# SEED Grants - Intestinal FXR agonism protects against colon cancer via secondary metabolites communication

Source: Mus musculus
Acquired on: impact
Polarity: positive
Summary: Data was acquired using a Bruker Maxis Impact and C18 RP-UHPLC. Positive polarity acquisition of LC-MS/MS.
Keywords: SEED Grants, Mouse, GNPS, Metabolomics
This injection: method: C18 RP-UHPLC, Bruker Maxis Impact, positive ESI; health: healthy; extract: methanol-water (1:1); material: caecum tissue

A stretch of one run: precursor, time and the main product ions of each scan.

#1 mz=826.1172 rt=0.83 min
[188.0706,29] [205.0971,8] [622.0289,100] [623.0331,14]

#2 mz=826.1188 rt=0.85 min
[188.0709,30] [205.0968,7] [622.0292,100] [623.0308,13]

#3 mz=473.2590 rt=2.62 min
[98.0967,34] [112.1144,8] [116.0730,5] [183.1859,11] [211.1802,100] [212.1831,7] [217.0788,6] [227.1356,8] [239.1753,18] [368.2225,6]

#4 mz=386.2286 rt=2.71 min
[93.0754,7] [98.0975,95] [99.0998,13] [112.1139,97] [113.1157,11] [117.9551,7] [119.0632,7] [123.1180,13] [133.0359,7] [148.0629,13] [182.1027,8] [183.1841,21] [185.0887,8] [200.1451,9] [202.1049,13] [211.0814,8] [211.1801,100] [212.1861,16] [213.1851,7] [239.1741,14] [240.1329,8] [245.0733,10] [245.1499,13] [273.1426,23] [284.1859,10] [291.0710,9] [302.2020,12] [313.1516,7]

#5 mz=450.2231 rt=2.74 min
[84.0863,4] [112.1115,22] [134.0621,5] [136.0758,4] [145.0622,4] [154.0846,5] [158.1188,4] [162.0909,100] [163.0938,25] [167.0832,5] [204.1359,18] [216.0280,4] [218.1017,5] [224.1311,4] [237.0816,4] [275.1723,27] [276.1826,5] [286.1563,4] [288.1793,4] [319.1321,7] [323.1319,4] [325.1604,4] [337.1354,11] [338.1383,7] [391.2240,5] [448.2123,6]

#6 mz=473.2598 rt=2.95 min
[98.0968,29] [110.0607,9] [112.1119,5] [128.0697,38] [129.0751,4] [183.1906,5] [197.0916,6] [199.0716,5] [199.1449,8] [211.1809,28] [212.1809,5] [215.1011,8] [219.1343,6] [227.1387,100] [228.1410,16] [239.1769,11] [243.0974,12] [245.1516,7] [255.1347,45] [256.1390,7] [342.1645,10] [356.1786,5] [374.1939,4] [455.2508,6]

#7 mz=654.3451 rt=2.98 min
[141.0693,8] [155.0787,11] [156.0889,4] [159.0751,4] [187.0704,6] [195.1134,4] [212.1379,45] [225.1206,5] [240.1295,7] [243.1339,14] [244.1443,4] [245.1370,6] [256.1360,4] [261.1460,8] [284.1241,50] [285.1263,4] [302.1321,7] [369.2073,4] [370.2234,4] [390.0464,6] [397.2017,6] [415.2179,100] [416.2212,30]

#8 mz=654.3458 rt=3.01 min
[113.0662,5] [141.0627,6] [155.0824,16] [187.0744,7] [195.1117,6] [212.1386,29] [240.1330,10] [243.1349,10] [256.1282,8] [261.1439,7] [284.1249,51] [397.2064,11] [415.2197,100] [416.2180,22]

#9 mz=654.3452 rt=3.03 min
[155.0816,18] [156.0862,4] [187.0693,9] [212.1388,26] [213.1411,4] [240.1336,18] [243.1330,13] [284.1249,44] [285.1289,5] [302.1336,5] [318.1638,6] [397.2072,7] [415.2191,100] [416.2216,20]

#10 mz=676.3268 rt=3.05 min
[86.1043,8] [136.0386,7] [145.0455,7] [148.0547,8] [162.0896,7] [171.0769,6] [189.0920,7] [224.1429,7] [225.1275,11] [227.1035,8] [235.1181,7] [267.1413,8] [315.9763,7] [344.1600,7] [374.0592,9] [408.0526,27] [409.0547,9] [423.1857,8] [434.2104,9] [533.2112,7] [547.3601,7] [552.1077,10] [563.2444,30] [564.1828,8] [571.6449,8] [609.7252,8] [633.2916,14] [676.3258,100]

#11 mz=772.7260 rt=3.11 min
[127.0395,9] [129.0541,22] [145.0484,13] [147.0642,7] [163.0596,7] [165.0764,11] [183.0853,17] [348.0804,16] [374.0630,5] [390.0427,9] [408.0552,100] [409.0587,15] [410.0602,6] [552.0962,58] [553.1012,12] [554.0947,8] [570.1042,8] [571.1107,5] [714.1451,22] [715.1473,16] [732.1566,4]

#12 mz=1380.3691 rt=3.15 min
[348.0844,4] [390.0442,8] [408.0530,100] [409.0580,20] [552.0963,32] [553.1021,8] [554.1132,4] [570.1016,12] [571.1096,5] [714.1492,27] [715.1544,11] [732.1588,11] [733.1694,5] [876.1996,48] [877.2021,19] [878.2000,8] [1038.2533,48] [1039.2578,24] [1040.2589,9] [1200.3040,23] [1201.3055,12] [1202.3141,5] [1218.3229,5] [1220.3176,5] [1362.3562,6] [1380.3680,45]

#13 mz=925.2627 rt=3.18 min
[97.0298,10] [127.0378,31] [145.0503,63] [163.0605,57] [163.0830,13] [183.0869,16] [259.0772,15] [268.0505,21] [289.0931,18] [325.1118,59] [374.0669,16] [390.0436,84] [391.0465,12] [408.0556,46] [409.0672,13] [474.0676,12] [552.0970,100] [553.0931,30] [554.0952,11] [698.1721,14] [714.1511,78] [715.1537,29] [716.1609,14] [876.2032,51] [877.2068,25] [878.2068,11] [922.0033,61] [923.0095,27]

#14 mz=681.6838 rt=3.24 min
[127.0394,6] [182.0623,4] [186.1257,5] [294.1469,4] [348.0889,9] [374.0598,8] [390.0465,8] [391.0461,5] [408.0527,17] [409.0566,7] [434.1594,5] [536.1170,7] [539.9958,4] [552.0914,20] [553.1097,7] [622.0265,100] [623.0381,4]

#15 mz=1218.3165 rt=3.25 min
[348.0842,5] [374.0687,6] [390.0436,14] [408.0530,100] [409.0567,24] [410.0565,7] [552.0956,49] [553.1007,17] [554.1002,5] [570.1024,7] [714.1476,59] [715.1517,20] [716.1486,5] [732.1523,7] [840.1833,8] [841.1819,6] [876.1994,95] [877.2050,37] [878.2038,11] [1038.2524,32] [1039.2595,14] [1040.2555,7] [1056.2607,4] [1200.3092,8] [1201.3107,5] [1218.3157,55]

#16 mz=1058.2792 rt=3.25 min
[348.0851,8] [390.0426,9] [391.0479,4] [408.0542,100] [409.0559,23] [410.0547,7] [552.0958,25] [553.0978,9] [570.1035,5] [714.1493,21] [715.1507,8] [876.2022,15] [877.2078,6] [894.2173,8] [895.2180,4] [896.2230,18] [897.2325,5] [1056.2615,26] [1058.2777,34]

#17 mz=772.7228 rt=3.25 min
[111.0843,8] [127.0384,9] [129.0561,15] [145.0501,35] [147.0642,10] [163.0582,7] [165.0753,11] [183.0865,71] [185.1003,9] [265.1114,11] [300.1333,8] [362.0606,7] [374.0646,24] [375.0704,9] [390.0419,96] [391.0436,27] [392.0474,9] [408.0530,72] [409.0558,9] [534.0832,16] [535.0853,9] [552.0956,59] [553.1043,17] [628.3242,9] [696.1459,7] [714.1516,100] [715.1518,31] [716.1562,12]

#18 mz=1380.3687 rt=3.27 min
[390.0418,20] [391.0460,4] [408.0527,7] [534.0850,16] [535.0866,6] [552.0962,21] [553.0981,5] [714.1479,100] [715.1511,35] [716.1484,11] [876.2020,59] [877.2045,25] [878.2068,9] [1038.2537,25] [1039.2561,11] [1040.2529,5] [1200.3075,12] [1201.3119,7] [1380.3695,38]

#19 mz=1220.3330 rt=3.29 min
[374.0720,10] [390.0391,22] [391.0472,7] [408.0519,76] [409.0551,30] [410.0584,9] [552.0938,38] [553.0966,14] [570.1039,10] [697.1431,6] [714.1482,56] [715.1531,14] [716.1526,8] [840.1667,15] [876.2009,100] [877.2012,41] [878.1934,22] [879.2472,7] [896.2350,8] [1038.2578,44] [1039.2708,18] [1040.2639,8] [1056.2646,19] [1057.2714,8] [1058.2761,20] [1059.2817,11] [1218.3302,14] [1220.3334,29]

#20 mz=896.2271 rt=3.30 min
[348.0873,10] [390.0424,10] [408.0536,100] [409.0565,22] [410.0537,6] [552.0953,17] [553.0992,5] [714.1471,4] [734.1750,33] [735.1776,12] [736.1790,4] [896.2281,45]

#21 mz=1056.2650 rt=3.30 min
[348.0885,6] [390.0424,9] [408.0526,100] [409.0576,20] [410.0556,7] [552.0973,34] [553.0978,7] [570.1073,6] [714.1486,31] [715.1507,12] [732.1583,6] [876.2007,42] [877.2033,15] [878.2047,6] [894.2076,5] [1038.2581,5] [1056.2631,47]

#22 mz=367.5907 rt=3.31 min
[139.0514,13] [166.0862,11] [167.0241,5] [331.1660,4] [332.1754,4] [347.0794,5] [348.0855,100] [349.0919,10] [349.1771,8]

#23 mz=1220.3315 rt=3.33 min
[390.0424,31] [391.0414,9] [408.0553,10] [534.0845,20] [535.0918,5] [552.0948,26] [553.0982,9] [554.0945,4] [714.1501,100] [715.1520,45] [716.1495,14] [876.2016,59] [877.2039,25] [878.2052,11] [1038.2560,17] [1039.2598,11] [1218.3149,22] [1220.3285,52]

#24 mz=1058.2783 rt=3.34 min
[348.0885,8] [374.0657,12] [390.0442,38] [391.0422,5] [408.0537,100] [409.0586,23] [410.0570,9] [552.0955,75] [553.0967,24] [554.0942,8] [696.1373,10] [697.1408,5] [714.1495,45] [715.1530,20] [716.1548,8] [840.1778,14] [841.1893,6] [876.1999,62] [877.2046,39] [878.2059,15] [879.2013,5] [894.2061,11] [896.2266,13] [897.2207,7] [1038.2527,7] [1039.2566,8] [1056.2637,37] [1058.2767,51]

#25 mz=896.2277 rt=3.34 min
[348.0832,16] [374.0629,12] [390.0421,51] [391.0491,7] [392.0329,7] [408.0525,100] [409.0565,31] [410.0572,10] [534.0896,16] [535.0854,8] [552.0951,43] [553.1059,5] [554.0970,5] [714.1497,11] [732.1625,6] [734.1761,33] [735.1797,12] [736.1709,8] [894.2323,5] [896.2274,76]

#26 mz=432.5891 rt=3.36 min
[84.0819,14] [99.0420,8] [115.0367,8] [120.0783,6] [123.1145,7] [129.1008,14] [141.1003,8] [159.0672,26] [169.0970,8] [171.0744,5] [187.1073,15] [209.1279,7] [216.1225,100] [217.1263,11] [226.1589,7] [229.1546,41] [231.1684,6] [241.1003,5] [242.1357,6] [262.1552,5] [284.1263,25] [285.1311,11] [286.1072,6] [367.1971,5] [395.2015,5] [397.2097,5] [412.2173,19] [430.2409,6]

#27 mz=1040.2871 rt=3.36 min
[348.0888,7] [374.0640,18] [390.0437,18] [391.0433,13] [392.0825,12] [408.0459,16] [413.1710,6] [488.1578,7] [536.1172,88] [537.1241,33] [552.0886,14] [680.1599,16] [698.1702,100] [699.1674,25] [860.2309,55] [861.2383,24] [862.2275,12] [876.1997,9] [878.2504,9] [880.2491,8] [896.2391,10] [897.2313,11] [918.2051,9] [1022.2994,7] [1023.2729,6] [1036.0762,7] [1037.2581,6] [1040.2889,37]

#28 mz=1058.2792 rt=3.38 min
[390.0432,39] [391.0453,10] [408.0531,18] [534.0853,27] [535.0906,8] [552.0952,25] [553.1000,8] [714.1480,100] [715.1526,34] [716.1518,14] [876.2030,38] [877.2064,15] [878.2056,7] [1056.2653,12] [1058.2793,57]

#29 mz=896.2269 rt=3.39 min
[348.0854,12] [374.0641,10] [390.0429,37] [391.0470,7] [408.0541,100] [409.0568,24] [410.0558,5] [552.0969,44] [553.0999,15] [554.0995,4] [714.1432,12] [715.1560,5] [734.1754,47] [735.1754,16] [736.1749,8] [894.2119,5] [896.2271,64]

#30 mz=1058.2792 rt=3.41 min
[390.0427,40] [391.0482,10] [408.0540,19] [409.0573,5] [534.0862,31] [535.0922,7] [536.0861,5] [552.0966,32] [553.1011,15] [554.1023,6] [696.1407,5] [714.1475,100] [715.1505,33] [716.1534,14] [876.1997,36] [877.2014,11] [878.2052,9] [879.1982,5] [896.2294,7] [1056.2625,12] [1058.2742,65]

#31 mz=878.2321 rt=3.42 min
[348.0780,10] [374.0650,20] [390.0405,72] [390.0894,9] [391.0567,21] [392.0415,9] [392.0786,14] [393.0793,12] [408.0487,29] [409.0576,9] [463.1352,9] [518.0978,8] [531.1379,9] [536.1204,100] [537.1219,28] [538.1208,16] [552.0829,8] [554.1236,8] [561.1071,9] [680.1626,19] [698.1671,83] [699.1715,47] [714.1428,15] [715.1475,10] [760.2118,8] [860.2195,15] [876.2010,23] [878.2349,63]

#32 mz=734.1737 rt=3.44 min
[348.0868,39] [349.0909,8] [374.0669,13] [390.0445,12] [408.0537,100] [409.0566,19] [410.0551,5] [552.0953,6] [734.1757,21]

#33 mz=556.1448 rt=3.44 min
[348.0860,53] [349.0885,12] [374.0670,27] [375.0675,7] [390.0390,4] [392.0764,100] [393.0796,19] [556.1431,36]

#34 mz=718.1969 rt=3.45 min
[139.0516,5] [202.0668,6] [220.0822,18] [280.1388,5] [298.1381,5] [336.1056,5] [348.0876,22] [349.0844,5] [374.0641,36] [375.0695,8] [390.0433,10] [391.0670,7] [392.0757,78] [393.0785,12] [408.0673,7] [472.7460,5] [487.7249,5] [536.1190,94] [537.1229,22] [541.2512,5] [545.2532,5] [552.0968,8] [554.1428,6] [556.1434,63] [557.1469,16] [714.1440,6] [715.1483,5] [718.1973,100]

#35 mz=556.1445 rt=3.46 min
[348.0862,41] [349.0890,10] [374.0661,26] [375.0727,5] [392.0766,100] [393.0799,23] [556.1455,33]

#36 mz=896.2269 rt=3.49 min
[348.0861,6] [374.0656,10] [390.0429,100] [391.0463,22] [392.0454,6] [408.0536,31] [409.0577,8] [534.0851,50] [535.0887,13] [536.0840,4] [552.0956,36] [553.0974,9] [554.0980,5] [696.1378,7] [714.1486,86] [715.1505,28] [716.1516,10] [896.2263,61]

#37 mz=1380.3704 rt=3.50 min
[390.0424,7] [534.0884,5] [552.0976,43] [553.1044,15] [554.0964,7] [714.1483,100] [715.1523,25] [716.1481,12] [876.2023,62] [877.2017,26] [878.2045,6] [1038.2572,33] [1039.2573,11] [1040.2650,5] [1200.3073,16] [1201.3077,6] [1202.2948,4] [1362.3588,8] [1363.3666,4] [1380.3696,52]

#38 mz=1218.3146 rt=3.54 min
[390.0425,18] [534.0815,5] [552.0956,62] [553.0989,14] [554.1001,5] [696.1522,4] [714.1481,100] [715.1503,30] [716.1552,10] [876.1999,45] [877.2050,21] [878.2086,7] [1038.2498,15] [1039.2555,6] [1200.3024,9] [1218.3120,46]

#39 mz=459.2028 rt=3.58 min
[112.0767,10] [112.1109,11] [136.0760,6] [158.1005,14] [166.0859,100] [167.0914,16] [181.1004,7] [185.1085,18] [186.1110,11] [191.0898,9] [197.1295,7] [219.1542,7] [239.0971,7] [241.1488,9] [265.1195,7] [272.1441,11] [274.0919,34] [275.0901,7] [277.2238,6] [338.1240,8] [359.1209,6] [363.6622,8] [374.0743,7] [378.1185,8] [390.0361,8] [394.2219,7] [399.1734,7] [418.1267,8]

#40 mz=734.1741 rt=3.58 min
[84.0462,5] [166.0861,5] [169.0947,5] [180.0987,6] [189.0554,6] [190.0830,5] [201.1279,5] [215.1440,6] [226.1173,5] [308.1667,6] [327.1722,6] [348.0882,17] [374.0655,9] [390.0457,100] [390.1360,5] [391.0481,27] [392.0398,11] [408.0534,30] [409.0603,5] [460.2507,5] [464.2320,6] [483.1712,5] [535.0802,6] [552.0926,11] [622.0271,17] [714.1561,6] [732.1532,6] [734.1730,36]

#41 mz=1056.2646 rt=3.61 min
[390.0441,23] [408.0518,7] [534.0887,7] [552.0958,67] [553.0980,20] [554.0930,4] [714.1489,100] [715.1497,31] [716.1504,9] [876.2033,38] [877.2032,9] [1038.2561,7] [1039.2771,4] [1056.2640,48]

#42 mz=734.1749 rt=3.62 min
[348.0870,14] [374.0659,9] [390.0427,100] [391.0460,24] [392.0443,6] [408.0533,26] [409.0565,6] [534.0853,20] [535.0894,6] [552.0954,15] [553.0985,5] [734.1746,35]

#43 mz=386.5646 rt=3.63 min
[112.1133,52] [113.1165,39] [131.0837,54] [132.1011,68] [134.0952,100] [134.9949,56] [137.0612,41] [137.9931,40] [149.0164,72] [155.0890,41] [158.9975,89] [161.1399,44] [167.0223,60] [170.1162,59] [171.1209,39] [173.1003,41] [178.0907,53] [180.1008,100] [183.0936,66] [197.1286,42] [221.0359,79] [226.1572,46] [227.1116,51] [239.0419,80] [335.0552,44] [344.0367,41] [346.0571,63] [384.2253,45]

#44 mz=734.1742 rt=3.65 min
[348.0872,20] [374.0664,18] [390.0424,100] [391.0470,19] [392.0439,7] [408.0534,39] [409.0568,7] [534.0845,16] [552.0959,16] [553.0969,6] [734.1746,34]

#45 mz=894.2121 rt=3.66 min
[374.0670,8] [390.0424,44] [391.0475,13] [408.0549,12] [534.0834,10] [552.0947,100] [553.0994,26] [554.0934,8] [696.1387,6] [714.1490,78] [715.1501,24] [716.1494,9] [876.2031,10] [877.2003,5] [894.2104,63]

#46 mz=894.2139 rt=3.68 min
[374.0692,7] [390.0409,45] [391.0453,11] [408.0531,11] [534.0841,11] [552.0949,100] [553.0981,29] [554.0898,10] [696.1431,5] [714.1503,68] [715.1552,17] [716.1523,10] [876.2056,7] [894.2127,53]

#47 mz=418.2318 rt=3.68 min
[120.0800,8] [121.0819,6] [132.0816,5] [146.0566,6] [147.0899,5] [148.0728,5] [166.0860,5] [180.1015,5] [193.0965,48] [194.0984,9] [200.0719,5] [205.0972,14] [214.0700,4] [218.7809,5] [234.1386,5] [243.1145,5] [247.1398,7] [248.1554,7] [249.1587,47] [251.1611,5] [252.1374,5] [276.1442,6] [293.1492,20] [294.1569,100] [295.1615,15] [296.1693,4] [321.1865,5] [418.2366,26]

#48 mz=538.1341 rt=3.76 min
[129.1047,3] [348.0868,31] [349.0893,9] [374.0660,61] [375.0696,12] [392.0766,40] [393.0802,13] [538.1359,100]

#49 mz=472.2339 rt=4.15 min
[182.0964,12] [183.1025,100] [184.1060,10]

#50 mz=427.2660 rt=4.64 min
[97.0674,10] [125.0565,7] [133.1025,11] [137.0610,8] [144.0931,7] [145.1020,10] [159.1182,8] [165.1255,8] [171.1180,9] [193.1200,16] [195.1398,7] [199.1430,8] [221.0942,7] [233.1600,9] [248.1749,9] [253.1949,7] [255.1655,9] [277.1973,7] [311.1776,9] [333.1614,10] [335.2296,7] [348.0809,11] [355.2650,26] [356.2744,9] [373.2820,7] [377.0909,7] [425.2543,11] [427.2667,100]

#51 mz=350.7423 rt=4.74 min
[275.0723,5] [287.0692,9] [288.0728,4] [302.0814,12] [304.0980,12] [321.0704,7] [329.0674,12] [330.0748,10] [348.0864,100] [349.0902,19] [350.7436,5]
